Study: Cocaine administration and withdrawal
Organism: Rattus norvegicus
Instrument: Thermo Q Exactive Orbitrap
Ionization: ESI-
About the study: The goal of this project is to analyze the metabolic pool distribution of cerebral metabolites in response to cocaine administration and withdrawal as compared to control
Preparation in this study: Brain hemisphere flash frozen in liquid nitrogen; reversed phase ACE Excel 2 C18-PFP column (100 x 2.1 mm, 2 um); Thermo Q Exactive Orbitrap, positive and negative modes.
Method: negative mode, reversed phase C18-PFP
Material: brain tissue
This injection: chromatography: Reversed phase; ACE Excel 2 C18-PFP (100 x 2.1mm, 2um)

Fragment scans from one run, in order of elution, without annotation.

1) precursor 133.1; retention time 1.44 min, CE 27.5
   Product m/z     Height [%]
         133.0            100

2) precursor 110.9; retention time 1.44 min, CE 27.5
   Product m/z     Height [%]
         110.9            100

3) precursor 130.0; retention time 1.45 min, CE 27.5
   Product m/z     Height [%]
         130.0            100

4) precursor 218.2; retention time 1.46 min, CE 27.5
   Product m/z     Height [%]
          88.0            100
         145.9              8

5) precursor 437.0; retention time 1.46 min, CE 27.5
   Product m/z     Height [%]
         218.0            100

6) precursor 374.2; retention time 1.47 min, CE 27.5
   Product m/z     Height [%]
         124.9            100
         126.0              7
         134.0              5
         176.1              6
         188.0             59
         189.0              5
         248.1             17
         287.2              7
         331.1             10
         355.1              8

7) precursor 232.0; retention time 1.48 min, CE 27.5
   Product m/z     Height [%]
          79.9              4
          80.9              5
         151.2             13
         152.0            100
         153.1              9

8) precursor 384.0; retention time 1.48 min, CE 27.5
   Product m/z     Height [%]
         128.9              7
         135.0            100
         176.0             20
         188.0             21
         248.1             67
         254.0             16
         283.0              5

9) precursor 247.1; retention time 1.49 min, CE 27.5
   Product m/z     Height [%]
         118.0            100
         127.9             55

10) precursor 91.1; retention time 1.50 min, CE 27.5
   Product m/z     Height [%]
          59.0              7
          71.0              7
          88.9              4
          91.0            100

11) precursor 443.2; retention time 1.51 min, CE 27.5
   Product m/z     Height [%]
         326.1             84
         327.2             15
         357.2             24
         381.2             47
         382.2             14
         399.2             66
         400.4             26
         401.2            100
         402.1             23
         425.1             28

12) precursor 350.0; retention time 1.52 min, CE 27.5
   Product m/z     Height [%]
         127.9             20
         145.1              9
         154.9             12
         197.0              9
         240.2             56
         266.1              7
         272.1             96
         284.2            100
         305.9             33
         332.0              6
